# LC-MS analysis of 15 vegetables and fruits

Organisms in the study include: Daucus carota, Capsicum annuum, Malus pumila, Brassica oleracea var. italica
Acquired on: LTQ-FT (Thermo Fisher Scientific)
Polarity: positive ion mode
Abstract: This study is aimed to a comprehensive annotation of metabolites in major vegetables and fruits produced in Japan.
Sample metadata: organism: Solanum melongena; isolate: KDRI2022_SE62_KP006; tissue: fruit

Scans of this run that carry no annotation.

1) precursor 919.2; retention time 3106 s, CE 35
> 303.1 = 0.656
> 465.0 = 0.175
> 757.1 = 1.000

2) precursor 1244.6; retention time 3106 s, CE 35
> 627.2 = 0.315
> 628.6 = 0.387
> 790.4 = 0.399
> 791.1 = 0.701
> 1083.2 = 1.000
> 1137.6 = 0.419
> 1142.6 = 0.516
> 1172.8 = 0.649
> 1226.3 = 0.385
> 1228.9 = 0.452

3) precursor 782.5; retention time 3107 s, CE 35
> 471.2 = 0.116
> 472.3 = 0.159
> 473.3 = 0.051
> 512.3 = 0.137
> 530.4 = 0.252
> 713.2 = 0.037
> 746.5 = 0.031
> 764.4 = 1.000
> 765.4 = 0.072

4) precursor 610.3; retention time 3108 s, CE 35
> 222.2 = 0.070
> 303.1 = 0.101
> 358.2 = 0.127
> 359.2 = 0.171
> 471.3 = 0.381
> 472.4 = 1.000
> 583.5 = 0.052
> 592.5 = 0.137
> 593.4 = 0.704
> 594.4 = 0.286

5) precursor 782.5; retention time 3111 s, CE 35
> 471.3 = 0.204
> 472.3 = 0.343
> 473.3 = 0.105
> 512.4 = 0.160
> 530.3 = 0.351
> 713.4 = 0.053
> 764.4 = 1.000
> 765.5 = 0.056

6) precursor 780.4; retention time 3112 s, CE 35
> 333.2 = 0.037
> 453.3 = 0.031
> 471.2 = 1.000
> 472.3 = 0.122
> 762.4 = 0.127

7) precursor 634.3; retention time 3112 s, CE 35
> 367.3 = 0.062
> 469.3 = 0.138
> 487.3 = 1.000
> 598.3 = 0.129
> 616.3 = 0.085

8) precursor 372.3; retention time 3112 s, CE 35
> 171.0 = 0.064
> 277.3 = 0.145
> 294.3 = 1.000
> 295.1 = 0.080
> 354.2 = 0.978

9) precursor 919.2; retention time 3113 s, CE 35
> 303.1 = 0.761
> 465.1 = 0.281
> 756.3 = 0.064
> 757.1 = 1.000

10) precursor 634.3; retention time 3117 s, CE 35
> 367.1 = 0.059
> 469.2 = 0.121
> 487.3 = 1.000
> 598.2 = 0.131
> 616.3 = 0.088

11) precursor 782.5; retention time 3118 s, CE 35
> 471.3 = 0.108
> 472.3 = 0.167
> 473.3 = 0.062
> 498.3 = 0.033
> 512.3 = 0.136
> 530.4 = 0.246
> 713.4 = 0.051
> 746.6 = 0.036
> 764.4 = 1.000
> 765.4 = 0.066

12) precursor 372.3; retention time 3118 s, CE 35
> 171.0 = 0.061
> 277.2 = 0.149
> 294.2 = 1.000
> 295.2 = 0.084
> 354.2 = 0.827

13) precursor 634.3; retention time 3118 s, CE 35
> 367.3 = 0.035
> 368.3 = 0.047
> 469.3 = 0.056
> 470.3 = 0.117
> 487.3 = 0.424
> 488.3 = 1.000
> 598.3 = 0.048
> 599.2 = 0.147
> 617.3 = 0.096

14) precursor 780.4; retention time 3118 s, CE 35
> 333.3 = 0.033
> 453.3 = 0.036
> 471.2 = 1.000
> 472.3 = 0.119
> 744.4 = 0.041
> 762.4 = 0.186

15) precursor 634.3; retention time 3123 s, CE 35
> 367.2 = 0.064
> 469.3 = 0.137
> 487.3 = 1.000
> 598.2 = 0.122
> 616.2 = 0.085

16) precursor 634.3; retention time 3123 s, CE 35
> 367.2 = 0.039
> 368.2 = 0.051
> 469.2 = 0.057
> 470.2 = 0.135
> 487.3 = 0.519
> 488.3 = 1.000
> 598.2 = 0.048
> 599.3 = 0.151
> 616.4 = 0.041
> 617.3 = 0.112

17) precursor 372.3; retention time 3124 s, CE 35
> 171.0 = 0.045
> 172.1 = 0.065
> 277.2 = 0.189
> 294.3 = 1.000
> 295.1 = 0.097
> 354.2 = 0.697

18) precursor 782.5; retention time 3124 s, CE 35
> 473.3 = 0.043
> 498.3 = 0.039
> 512.4 = 0.059
> 530.3 = 0.097
> 543.4 = 0.066
> 544.4 = 0.043
> 561.4 = 0.053
> 713.4 = 0.069
> 764.5 = 1.000
> 765.5 = 0.514

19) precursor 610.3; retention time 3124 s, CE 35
> 358.2 = 0.034
> 359.3 = 0.034
> 360.3 = 0.036
> 471.2 = 0.504
> 472.3 = 1.000
> 473.4 = 0.034
> 593.4 = 0.079
> 594.3 = 0.039

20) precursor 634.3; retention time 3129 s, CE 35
> 367.1 = 0.033
> 368.2 = 0.057
> 469.2 = 0.048
> 470.2 = 0.125
> 487.3 = 0.379
> 488.3 = 1.000
> 599.3 = 0.131
> 616.7 = 0.035
> 617.3 = 0.087

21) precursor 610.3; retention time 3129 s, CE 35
> 358.2 = 0.066
> 471.2 = 1.000
> 592.4 = 0.065
> 593.3 = 0.046

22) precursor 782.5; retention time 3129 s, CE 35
> 222.1 = 0.035
> 473.3 = 0.049
> 530.4 = 0.053
> 543.4 = 0.062
> 544.4 = 0.046
> 561.4 = 0.049
> 713.4 = 0.076
> 747.5 = 0.037
> 764.5 = 1.000
> 765.4 = 0.528

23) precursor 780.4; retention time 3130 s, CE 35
> 471.2 = 0.650
> 472.2 = 0.111
> 512.4 = 0.134
> 530.3 = 0.264
> 600.4 = 0.096
> 601.4 = 0.057
> 618.5 = 0.069
> 711.2 = 0.072
> 762.4 = 1.000
> 763.5 = 0.109

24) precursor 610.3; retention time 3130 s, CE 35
> 342.3 = 0.061
> 360.2 = 1.000
> 361.2 = 0.044
> 472.3 = 0.115
> 473.2 = 0.165
> 594.4 = 0.255
> 595.4 = 0.120

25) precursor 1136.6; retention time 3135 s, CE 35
> 664.3 = 0.057
> 682.3 = 0.459
> 828.3 = 0.069
> 844.3 = 0.413
> 990.3 = 1.000
> 1117.7 = 0.059
> 1118.6 = 0.086

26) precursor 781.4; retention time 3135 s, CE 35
> 471.3 = 1.000
> 472.3 = 0.384
> 512.3 = 0.082
> 530.4 = 0.170
> 531.4 = 0.053
> 600.4 = 0.049
> 601.4 = 0.044
> 618.4 = 0.049
> 762.5 = 0.654
> 763.5 = 0.368

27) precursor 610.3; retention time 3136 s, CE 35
> 222.0 = 0.063
> 358.2 = 0.290
> 360.3 = 0.040
> 471.2 = 1.000
> 592.4 = 0.194
> 593.3 = 0.134

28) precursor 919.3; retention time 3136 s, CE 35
> 303.0 = 0.661
> 465.1 = 0.234
> 757.0 = 1.000

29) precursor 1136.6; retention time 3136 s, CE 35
> 664.2 = 0.045
> 682.3 = 0.846
> 683.4 = 0.229
> 828.2 = 0.061
> 844.3 = 0.427
> 845.3 = 0.163
> 990.2 = 1.000
> 991.3 = 0.552
> 1118.7 = 0.047
> 1119.5 = 0.074

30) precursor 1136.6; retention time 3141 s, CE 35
> 415.3 = 0.031
> 664.3 = 0.097
> 682.3 = 0.547
> 825.5 = 0.031
> 828.2 = 0.072
> 844.3 = 0.416
> 990.2 = 1.000
> 1117.7 = 0.077
> 1118.6 = 0.096

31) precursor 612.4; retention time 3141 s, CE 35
> 222.0 = 1.000
> 293.2 = 0.106
> 359.3 = 0.080
> 360.3 = 0.256
> 373.3 = 0.121
> 374.2 = 0.350
> 391.3 = 0.434
> 430.3 = 0.101
> 594.4 = 0.611
> 595.4 = 0.595

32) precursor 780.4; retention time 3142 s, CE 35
> 333.3 = 0.035
> 454.3 = 0.032
> 471.2 = 1.000
> 472.3 = 0.408
> 530.4 = 0.075
> 691.4 = 0.036
> 762.4 = 0.423
> 763.4 = 0.387
> 764.5 = 0.106

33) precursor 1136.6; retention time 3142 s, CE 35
> 664.3 = 0.092
> 682.3 = 0.715
> 683.3 = 0.195
> 828.4 = 0.046
> 829.3 = 0.058
> 844.2 = 0.348
> 845.3 = 0.180
> 990.3 = 1.000
> 991.4 = 0.355
> 1118.4 = 0.043

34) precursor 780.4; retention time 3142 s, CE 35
> 471.3 = 0.271
> 472.2 = 0.533
> 473.3 = 0.199
> 512.4 = 0.044
> 530.3 = 0.083
> 531.5 = 0.050
> 713.4 = 0.048
> 763.4 = 0.334
> 764.5 = 1.000
> 765.5 = 0.138

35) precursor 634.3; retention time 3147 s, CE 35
> 367.3 = 0.058
> 469.3 = 0.182
> 487.2 = 1.000
> 598.3 = 0.177
> 616.1 = 0.124

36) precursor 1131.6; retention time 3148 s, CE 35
> 398.1 = 0.153
> 429.2 = 0.218
> 497.4 = 0.201
> 524.9 = 0.141
> 938.8 = 0.341
> 952.3 = 0.140
> 969.1 = 0.598
> 1112.1 = 0.402
> 1113.3 = 1.000
> 1114.3 = 0.200

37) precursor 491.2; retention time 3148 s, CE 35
> 271.0 = 0.056
> 299.1 = 1.000
> 379.2 = 0.042
> 412.5 = 0.058
> 444.1 = 0.039
> 444.8 = 0.058
> 472.2 = 0.044
> 473.2 = 0.245
> 482.0 = 0.048
> 482.7 = 0.048

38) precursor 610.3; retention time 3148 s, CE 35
> 222.1 = 0.349
> 358.2 = 1.000
> 360.3 = 0.366
> 372.2 = 0.084
> 430.3 = 0.112
> 448.3 = 0.078
> 471.2 = 0.531
> 591.4 = 0.075
> 592.4 = 0.739
> 593.4 = 0.459

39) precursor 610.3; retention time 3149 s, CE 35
> 222.0 = 1.000
> 359.2 = 0.113
> 360.2 = 0.372
> 361.2 = 0.138
> 373.4 = 0.151
> 374.4 = 0.424
> 391.3 = 0.505
> 473.3 = 0.129
> 594.4 = 0.917
> 595.4 = 0.645

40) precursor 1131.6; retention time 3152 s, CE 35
> 429.3 = 0.634
> 777.4 = 0.248
> 895.1 = 0.256
> 939.3 = 0.353
> 965.5 = 0.346
> 968.3 = 0.335
> 985.3 = 0.582
> 1112.5 = 1.000
> 1113.4 = 0.912
> 1114.2 = 0.271

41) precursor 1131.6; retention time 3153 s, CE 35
> 429.5 = 0.405
> 575.1 = 0.239
> 705.5 = 0.255
> 778.3 = 0.361
> 922.0 = 0.258
> 940.6 = 1.000
> 970.4 = 0.442
> 986.3 = 0.256
> 1099.2 = 0.391
> 1114.1 = 0.581

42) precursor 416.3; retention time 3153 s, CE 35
> 199.2 = 0.337
> 200.1 = 1.000
> 226.2 = 0.090
> 272.2 = 0.070
> 277.1 = 0.154
> 290.3 = 0.055
> 295.2 = 0.069
> 357.4 = 0.072
> 380.0 = 0.135
> 398.2 = 0.915

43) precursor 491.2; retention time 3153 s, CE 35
> 165.8 = 0.047
> 299.1 = 1.000
> 329.2 = 0.166
> 385.0 = 0.046
> 418.5 = 0.047
> 430.8 = 0.140
> 455.5 = 0.052
> 456.3 = 0.044
> 471.9 = 0.074
> 473.1 = 0.327

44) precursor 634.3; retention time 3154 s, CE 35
> 308.0 = 0.039
> 366.2 = 0.035
> 367.3 = 0.035
> 384.2 = 0.032
> 451.3 = 0.092
> 469.2 = 0.315
> 487.2 = 1.000
> 505.1 = 0.046
> 598.3 = 0.170
> 616.2 = 0.140

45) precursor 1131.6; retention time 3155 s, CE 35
> 429.4 = 0.510
> 821.6 = 0.265
> 939.3 = 0.429
> 957.4 = 0.304
> 968.7 = 0.493
> 969.4 = 0.340
> 1064.6 = 0.389
> 1086.7 = 0.235
> 1112.5 = 1.000
> 1113.6 = 0.360

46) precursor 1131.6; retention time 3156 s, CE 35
> 411.1 = 0.157
> 429.3 = 0.584
> 644.3 = 0.139
> 823.2 = 0.350
> 939.7 = 0.217
> 940.6 = 0.295
> 968.7 = 0.134
> 1054.4 = 0.260
> 1086.5 = 0.129
> 1114.5 = 1.000

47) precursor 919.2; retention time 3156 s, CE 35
> 303.0 = 0.741
> 465.0 = 0.215
> 757.1 = 1.000

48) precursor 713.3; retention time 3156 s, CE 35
> 235.2 = 0.150
> 253.1 = 0.138
> 343.2 = 0.254
> 447.2 = 0.255
> 465.2 = 0.484
> 483.0 = 0.307
> 627.3 = 0.182
> 669.4 = 0.200
> 677.2 = 0.411
> 695.1 = 1.000

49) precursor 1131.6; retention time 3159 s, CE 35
> 429.5 = 0.822
> 677.6 = 0.381
> 821.1 = 0.308
> 823.3 = 0.485
> 940.4 = 1.000
> 968.0 = 0.285
> 985.4 = 0.306
> 1101.8 = 0.318
> 1113.6 = 0.349
> 1114.5 = 0.944

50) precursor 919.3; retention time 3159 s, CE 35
> 303.1 = 0.665
> 465.1 = 0.198
> 757.1 = 1.000

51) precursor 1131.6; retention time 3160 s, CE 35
> 430.3 = 0.476
> 591.1 = 0.199
> 823.7 = 0.648
> 940.5 = 0.979
> 941.5 = 1.000
> 1005.0 = 0.363
> 1051.8 = 0.281
> 1087.4 = 0.212
> 1114.7 = 0.635
> 1115.5 = 0.598

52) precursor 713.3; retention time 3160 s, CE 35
> 325.3 = 0.277
> 447.0 = 0.290
> 465.3 = 1.000
> 483.1 = 0.273
> 647.9 = 0.276
> 659.0 = 0.292
> 669.4 = 0.601
> 677.2 = 0.488
> 694.8 = 0.666
> 695.4 = 0.907

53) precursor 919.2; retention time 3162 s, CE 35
> 303.0 = 0.738
> 465.1 = 0.211
> 757.1 = 1.000

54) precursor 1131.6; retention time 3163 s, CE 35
> 823.3 = 0.522
> 923.4 = 0.381
> 940.4 = 0.496
> 941.5 = 0.933
> 971.6 = 0.332
> 1051.6 = 0.356
> 1055.5 = 0.553
> 1085.7 = 0.628
> 1115.0 = 1.000
> 1115.6 = 0.983

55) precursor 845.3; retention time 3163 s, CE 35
> 267.9 = 0.486
> 592.6 = 0.523
> 682.4 = 0.828
> 683.4 = 0.800
> 779.7 = 0.434
> 800.6 = 0.387
> 817.7 = 0.505
> 827.0 = 0.974
> 828.1 = 0.740
> 833.9 = 1.000

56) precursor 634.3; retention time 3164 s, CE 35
> 308.1 = 0.262
> 384.2 = 0.157
> 394.2 = 0.172
> 451.3 = 0.448
> 469.2 = 1.000
> 487.2 = 0.791
> 505.2 = 0.254
> 598.2 = 0.232
> 615.6 = 0.082
> 616.2 = 0.494

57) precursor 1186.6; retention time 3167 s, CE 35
> 509.3 = 0.632
> 570.1 = 0.375
> 681.4 = 0.563
> 791.5 = 0.308
> 807.3 = 0.563
> 1056.6 = 0.482
> 1071.5 = 0.872
> 1076.9 = 0.408
> 1144.1 = 0.393
> 1165.2 = 1.000

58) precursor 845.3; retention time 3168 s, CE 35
> 268.2 = 0.322
> 616.3 = 0.296
> 617.9 = 0.396
> 664.5 = 0.345
> 682.4 = 0.823
> 764.6 = 0.279
> 800.0 = 0.458
> 807.7 = 1.000
> 826.5 = 0.763
> 827.3 = 0.646

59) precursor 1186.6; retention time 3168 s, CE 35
> 894.0 = 0.196
> 949.3 = 0.214
> 955.5 = 0.284
> 1024.5 = 0.241
> 1058.4 = 0.188
> 1089.2 = 0.282
> 1125.4 = 0.196
> 1143.5 = 1.000
> 1164.7 = 0.278
> 1168.9 = 0.925

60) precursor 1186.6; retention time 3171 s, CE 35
> 904.0 = 0.442
> 955.3 = 0.379
> 1006.8 = 0.259
> 1039.3 = 0.281
> 1071.0 = 0.247
> 1087.1 = 0.250
> 1105.1 = 0.344
> 1167.6 = 0.330
> 1168.7 = 0.325
> 1172.7 = 1.000

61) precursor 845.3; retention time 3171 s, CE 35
> 518.4 = 0.277
> 634.5 = 0.262
> 681.4 = 0.279
> 682.3 = 0.247
> 705.9 = 0.231
> 723.9 = 0.232
> 826.4 = 1.000
> 827.6 = 0.510
> 830.8 = 0.326
> 831.7 = 0.906

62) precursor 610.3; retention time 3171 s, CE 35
> 222.0 = 0.319
> 358.2 = 1.000
> 372.4 = 0.066
> 389.3 = 0.077
> 428.3 = 0.039
> 471.2 = 0.176
> 473.3 = 0.048
> 592.3 = 0.613
> 593.4 = 0.407
> 594.5 = 0.030

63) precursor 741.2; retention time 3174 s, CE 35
> 287.2 = 0.990
> 293.1 = 0.545
> 548.2 = 0.124
> 549.3 = 1.000
> 578.2 = 0.307
> 659.4 = 0.137
> 688.8 = 0.098
> 704.3 = 0.127
> 722.4 = 0.434
> 723.5 = 0.412

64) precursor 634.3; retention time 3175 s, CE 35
> 308.1 = 0.180
> 309.1 = 0.155
> 395.2 = 0.177
> 452.2 = 0.389
> 469.3 = 0.336
> 470.2 = 1.000
> 487.5 = 0.149
> 488.3 = 0.379
> 599.4 = 0.196
> 617.3 = 0.435

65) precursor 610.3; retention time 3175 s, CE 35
> 222.1 = 0.353
> 358.2 = 1.000
> 359.3 = 0.044
> 372.3 = 0.077
> 389.3 = 0.078
> 429.4 = 0.054
> 471.3 = 0.195
> 473.3 = 0.054
> 592.4 = 0.803
> 593.4 = 0.465

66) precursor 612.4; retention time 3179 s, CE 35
> 222.0 = 0.140
> 342.2 = 0.056
> 359.4 = 0.047
> 360.2 = 0.420
> 373.3 = 0.031
> 374.4 = 0.038
> 391.3 = 0.107
> 594.4 = 1.000
> 595.4 = 0.187

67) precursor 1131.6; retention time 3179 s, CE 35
> 415.3 = 0.288
> 429.2 = 0.273
> 464.3 = 0.230
> 938.4 = 0.297
> 939.3 = 0.264
> 951.3 = 0.498
> 969.1 = 0.449
> 975.5 = 0.233
> 1112.6 = 0.628
> 1113.5 = 1.000

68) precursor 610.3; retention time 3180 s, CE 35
> 222.0 = 0.347
> 358.2 = 1.000
> 371.2 = 0.039
> 372.2 = 0.092
> 389.3 = 0.083
> 429.3 = 0.038
> 471.2 = 0.204
> 473.3 = 0.057
> 592.4 = 0.904
> 593.3 = 0.412

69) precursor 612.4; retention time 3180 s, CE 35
> 222.1 = 0.121
> 223.1 = 0.040
> 360.3 = 0.219
> 361.3 = 0.175
> 391.3 = 0.072
> 392.3 = 0.076
> 594.4 = 0.346
> 595.4 = 1.000
> 596.4 = 0.162

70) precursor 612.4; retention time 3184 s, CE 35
> 222.1 = 0.178
> 359.3 = 0.036
> 360.3 = 0.242
> 373.4 = 0.043
> 374.3 = 0.045
> 391.2 = 0.168
> 594.3 = 1.000
> 595.3 = 0.152

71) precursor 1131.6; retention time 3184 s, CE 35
> 620.6 = 0.398
> 677.3 = 0.442
> 902.5 = 0.346
> 933.1 = 0.326
> 939.4 = 1.000
> 969.3 = 0.330
> 1085.6 = 0.427
> 1112.4 = 0.586
> 1113.1 = 0.789
> 1114.5 = 0.399

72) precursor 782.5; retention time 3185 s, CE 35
> 471.2 = 0.662
> 472.3 = 0.169
> 473.4 = 0.092
> 512.3 = 0.173
> 530.3 = 0.214
> 580.4 = 0.094
> 746.5 = 0.292
> 763.7 = 0.206
> 764.5 = 1.000
> 765.5 = 0.123

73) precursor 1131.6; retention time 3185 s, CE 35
> 677.2 = 0.115
> 823.4 = 0.288
> 911.2 = 0.164
> 940.5 = 0.232
> 969.6 = 0.103
> 1027.0 = 0.117
> 1086.6 = 0.149
> 1088.0 = 0.184
> 1114.5 = 1.000
> 1117.1 = 0.114

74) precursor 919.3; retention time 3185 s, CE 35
> 303.0 = 0.647
> 465.1 = 0.169
> 757.1 = 1.000

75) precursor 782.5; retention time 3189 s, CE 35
> 471.2 = 0.605
> 472.3 = 0.199
> 473.4 = 0.080
> 512.3 = 0.132
> 530.3 = 0.201
> 543.4 = 0.063
> 746.4 = 0.310
> 763.4 = 0.132
> 764.5 = 1.000
> 765.5 = 0.101

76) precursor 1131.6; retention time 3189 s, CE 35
> 411.2 = 0.237
> 616.3 = 0.236
> 938.5 = 0.539
> 939.5 = 0.582
> 959.2 = 0.250
> 969.4 = 0.244
> 1084.5 = 0.253
> 1085.4 = 0.302
> 1086.3 = 0.518
> 1113.5 = 1.000

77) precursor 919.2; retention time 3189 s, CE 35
> 303.0 = 0.612
> 465.1 = 0.190
> 611.3 = 0.030
> 757.1 = 1.000

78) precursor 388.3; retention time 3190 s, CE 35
> 223.1 = 0.037
> 276.7 = 0.052
> 277.3 = 0.157
> 293.2 = 0.204
> 294.2 = 1.000
> 295.1 = 0.064
> 328.2 = 0.261
> 354.2 = 0.358
> 370.3 = 0.097
> 371.1 = 0.147

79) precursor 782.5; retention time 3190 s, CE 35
> 471.2 = 0.515
> 472.3 = 0.291
> 473.3 = 0.130
> 512.4 = 0.157
> 530.4 = 0.209
> 746.4 = 0.341
> 747.4 = 0.296
> 764.4 = 1.000
> 765.4 = 0.803
> 766.5 = 0.104

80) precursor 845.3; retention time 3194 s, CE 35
> 618.3 = 0.463
> 665.2 = 0.269
> 672.3 = 0.344
> 722.3 = 0.392
> 771.4 = 0.238
> 795.3 = 0.265
> 812.5 = 0.302
> 826.3 = 1.000
> 827.4 = 0.527
> 836.1 = 0.368

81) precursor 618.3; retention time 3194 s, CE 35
> 293.2 = 0.039
> 351.2 = 0.044
> 369.1 = 0.036
> 435.3 = 0.031
> 453.3 = 0.749
> 471.2 = 1.000
> 600.3 = 0.206

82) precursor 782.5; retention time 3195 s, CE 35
> 471.2 = 0.923
> 472.3 = 0.332
> 473.3 = 0.130
> 512.4 = 0.152
> 530.4 = 0.162
> 543.3 = 0.110
> 746.4 = 0.500
> 763.9 = 0.598
> 764.5 = 1.000
> 765.5 = 0.202

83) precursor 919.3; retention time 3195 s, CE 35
> 303.0 = 0.642
> 465.2 = 0.179
> 757.1 = 1.000

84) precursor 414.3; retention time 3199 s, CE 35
> 151.1 = 0.037
> 155.0 = 0.042
> 177.0 = 0.056
> 195.0 = 0.156
> 257.1 = 0.036
> 275.2 = 0.206
> 293.2 = 1.000
> 311.1 = 0.299
> 378.3 = 0.039
> 396.3 = 0.157

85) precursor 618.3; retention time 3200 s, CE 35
> 293.2 = 0.044
> 453.3 = 0.669
> 471.2 = 1.000
> 600.2 = 0.164

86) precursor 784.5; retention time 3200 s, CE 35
> 471.3 = 0.069
> 472.3 = 0.117
> 473.3 = 0.092
> 474.4 = 0.058
> 514.5 = 0.161
> 532.4 = 0.284
> 748.5 = 0.065
> 765.5 = 0.202
> 766.5 = 1.000
> 767.6 = 0.055

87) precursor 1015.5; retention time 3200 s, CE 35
> 741.0 = 0.260
> 764.3 = 0.243
> 777.5 = 0.265
> 805.3 = 1.000
> 806.6 = 0.292
> 886.5 = 0.215
> 915.9 = 0.387
> 969.2 = 0.494
> 979.3 = 0.896
> 996.9 = 0.615

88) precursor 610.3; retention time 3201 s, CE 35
> 222.0 = 0.418
> 358.2 = 1.000
> 359.4 = 0.078
> 360.3 = 0.209
> 372.3 = 0.111
> 389.3 = 0.069
> 471.3 = 0.173
> 591.8 = 0.229
> 592.4 = 0.910
> 593.4 = 0.586

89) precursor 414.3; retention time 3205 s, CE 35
> 151.0 = 0.039
> 155.0 = 0.041
> 177.1 = 0.088
> 195.1 = 0.130
> 275.2 = 0.190
> 293.2 = 1.000
> 311.1 = 0.225
> 378.3 = 0.032
> 396.3 = 0.155

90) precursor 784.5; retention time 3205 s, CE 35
> 472.3 = 0.045
> 473.3 = 0.051
> 474.3 = 0.032
> 514.4 = 0.164
> 532.3 = 0.295
> 748.5 = 0.045
> 765.7 = 0.158
> 766.5 = 1.000
> 767.5 = 0.063

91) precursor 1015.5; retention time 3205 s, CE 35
> 769.3 = 0.529
> 805.6 = 0.479
> 886.3 = 0.374
> 900.8 = 0.482
> 913.0 = 0.511
> 924.8 = 0.646
> 977.3 = 0.716
> 997.4 = 0.688
> 998.4 = 0.436
> 1000.0 = 1.000

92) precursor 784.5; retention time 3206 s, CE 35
> 473.4 = 0.047
> 474.3 = 0.043
> 514.4 = 0.141
> 515.4 = 0.064
> 532.4 = 0.320
> 533.4 = 0.110
> 748.4 = 0.030
> 749.5 = 0.037
> 766.5 = 1.000
> 767.4 = 0.536

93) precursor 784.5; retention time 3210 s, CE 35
> 473.3 = 0.033
> 514.4 = 0.111
> 532.3 = 0.215
> 748.4 = 0.032
> 766.4 = 1.000
> 767.4 = 0.050

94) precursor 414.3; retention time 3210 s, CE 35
> 151.1 = 0.031
> 155.0 = 0.036
> 177.1 = 0.077
> 195.0 = 0.136
> 275.1 = 0.160
> 293.2 = 1.000
> 300.2 = 0.042
> 311.1 = 0.254
> 378.4 = 0.045
> 396.3 = 0.196

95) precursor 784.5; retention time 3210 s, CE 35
> 473.4 = 0.030
> 474.3 = 0.041
> 514.4 = 0.115
> 515.4 = 0.041
> 532.4 = 0.240
> 533.5 = 0.064
> 545.4 = 0.034
> 749.5 = 0.033
> 766.5 = 1.000
> 767.5 = 0.531

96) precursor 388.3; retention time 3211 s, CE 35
> 151.0 = 0.044
> 211.1 = 0.040
> 276.6 = 0.043
> 277.2 = 0.284
> 293.2 = 0.194
> 294.3 = 1.000
> 295.2 = 0.090
> 328.2 = 0.318
> 354.2 = 0.371
> 370.9 = 0.263

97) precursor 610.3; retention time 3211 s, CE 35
> 222.0 = 0.558
> 301.2 = 0.055
> 358.2 = 0.953
> 371.3 = 0.058
> 372.3 = 0.141
> 389.2 = 0.103
> 471.3 = 0.292
> 521.3 = 0.102
> 592.3 = 1.000
> 593.4 = 0.758

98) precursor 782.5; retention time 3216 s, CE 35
> 471.2 = 0.685
> 472.3 = 0.071
> 514.4 = 0.105
> 530.4 = 0.043
> 532.3 = 0.162
> 602.5 = 0.045
> 620.6 = 0.041
> 746.5 = 0.078
> 764.4 = 1.000
> 765.5 = 0.231

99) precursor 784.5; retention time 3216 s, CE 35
> 473.3 = 0.052
> 474.3 = 0.032
> 514.4 = 0.037
> 532.4 = 0.074
> 545.4 = 0.073
> 546.4 = 0.041
> 563.4 = 0.044
> 749.5 = 0.033
> 766.5 = 1.000
> 767.5 = 0.486

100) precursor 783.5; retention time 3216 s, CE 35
> 471.2 = 0.927
> 472.3 = 0.299
> 514.4 = 0.077
> 530.4 = 0.054
> 532.4 = 0.197
> 746.5 = 0.091
> 747.5 = 0.053
> 764.4 = 1.000
> 765.5 = 0.643
> 766.5 = 0.139

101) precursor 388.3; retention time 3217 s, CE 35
> 211.1 = 0.056
> 223.2 = 0.045
> 277.1 = 0.286
> 293.2 = 0.193
> 294.3 = 1.000
> 295.2 = 0.108
> 328.2 = 0.323
> 354.2 = 0.430
> 370.3 = 0.097
> 371.2 = 0.220

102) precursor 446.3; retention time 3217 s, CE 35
> 136.0 = 1.000
> 151.0 = 0.049
> 177.1 = 0.036
> 275.2 = 0.062
> 293.2 = 0.164
> 428.3 = 0.630

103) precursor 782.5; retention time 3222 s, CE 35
> 471.2 = 1.000
> 472.3 = 0.095
> 514.3 = 0.076
> 530.4 = 0.075
> 532.4 = 0.119
> 620.5 = 0.042
> 746.4 = 0.068
> 763.8 = 0.072
> 764.5 = 0.750
> 765.5 = 0.130

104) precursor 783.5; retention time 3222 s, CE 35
> 471.2 = 1.000
> 472.3 = 0.313
> 514.3 = 0.063
> 530.3 = 0.077
> 532.4 = 0.143
> 746.4 = 0.050
> 747.5 = 0.042
> 764.4 = 0.664
> 765.5 = 0.415
> 766.5 = 0.057

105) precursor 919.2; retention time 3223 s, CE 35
> 303.1 = 0.697
> 465.1 = 0.222
> 757.1 = 1.000

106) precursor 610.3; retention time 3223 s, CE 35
> 222.1 = 0.432
> 358.2 = 0.525
> 371.2 = 0.066
> 372.3 = 0.145
> 389.2 = 0.118
> 471.3 = 0.257
> 521.3 = 0.095
> 592.3 = 1.000
> 593.4 = 0.794
> 594.4 = 0.083

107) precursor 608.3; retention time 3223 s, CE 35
> 358.2 = 0.153
> 428.4 = 0.085
> 471.2 = 0.048
> 519.3 = 0.231
> 520.4 = 0.129
> 533.3 = 0.116
> 537.4 = 0.137
> 590.4 = 0.738
> 591.4 = 1.000
> 592.4 = 0.156

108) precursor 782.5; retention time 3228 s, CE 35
> 333.3 = 0.039
> 471.2 = 1.000
> 472.3 = 0.099
> 530.3 = 0.075
> 532.5 = 0.082
> 746.4 = 0.045
> 764.4 = 0.548
> 765.5 = 0.096

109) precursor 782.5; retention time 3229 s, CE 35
> 333.2 = 0.041
> 453.3 = 0.030
> 471.2 = 1.000
> 472.3 = 0.332
> 514.4 = 0.037
> 530.3 = 0.071
> 532.4 = 0.079
> 764.5 = 0.436
> 765.5 = 0.274
> 766.5 = 0.032

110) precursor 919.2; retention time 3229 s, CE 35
> 303.1 = 0.597
> 465.1 = 0.206
> 757.0 = 1.000

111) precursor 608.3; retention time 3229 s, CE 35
> 358.2 = 0.184
> 373.3 = 0.042
> 428.4 = 0.075
> 519.3 = 0.254
> 520.4 = 0.133
> 533.4 = 0.130
> 537.3 = 0.146
> 590.3 = 0.899
> 591.3 = 1.000
> 592.3 = 0.182

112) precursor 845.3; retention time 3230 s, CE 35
> 664.5 = 0.232
> 682.3 = 1.000
> 708.3 = 0.180
> 763.3 = 0.225
> 826.5 = 0.263
> 827.2 = 0.229
> 829.9 = 0.260
> 830.8 = 0.223
> 831.7 = 0.269
> 835.8 = 0.186

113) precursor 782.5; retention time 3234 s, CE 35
> 453.2 = 0.032
> 471.2 = 1.000
> 472.3 = 0.378
> 473.3 = 0.030
> 530.3 = 0.066
> 532.4 = 0.044
> 561.3 = 0.045
> 764.4 = 0.310
> 765.5 = 0.238
> 766.5 = 0.050

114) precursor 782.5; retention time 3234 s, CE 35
> 471.2 = 0.390
> 472.2 = 0.578
> 473.2 = 0.338
> 474.3 = 0.197
> 532.4 = 0.116
> 545.4 = 0.062
> 748.4 = 0.068
> 765.5 = 0.353
> 766.4 = 1.000
> 767.4 = 0.090

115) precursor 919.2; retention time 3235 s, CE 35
> 303.1 = 0.704
> 465.0 = 0.212
> 756.6 = 0.099
> 757.2 = 1.000

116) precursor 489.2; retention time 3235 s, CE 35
> 227.1 = 0.106
> 241.1 = 0.069
> 251.1 = 0.182
> 253.1 = 0.062
> 269.1 = 0.152
> 279.1 = 0.419
> 297.1 = 1.000
> 315.1 = 0.421
> 471.1 = 0.532
> 480.5 = 0.097

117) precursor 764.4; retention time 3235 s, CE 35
> 455.2 = 0.397
> 599.4 = 0.064
> 602.2 = 1.000
> 617.4 = 0.136
> 710.2 = 0.036
> 728.2 = 0.080
> 746.3 = 0.201

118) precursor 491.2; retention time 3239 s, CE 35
> 203.0 = 0.148
> 253.1 = 0.047
> 255.1 = 0.149
> 271.1 = 0.205
> 281.2 = 0.074
> 289.2 = 0.069
> 299.1 = 1.000
> 317.0 = 0.916
> 472.4 = 0.042
> 473.1 = 0.255
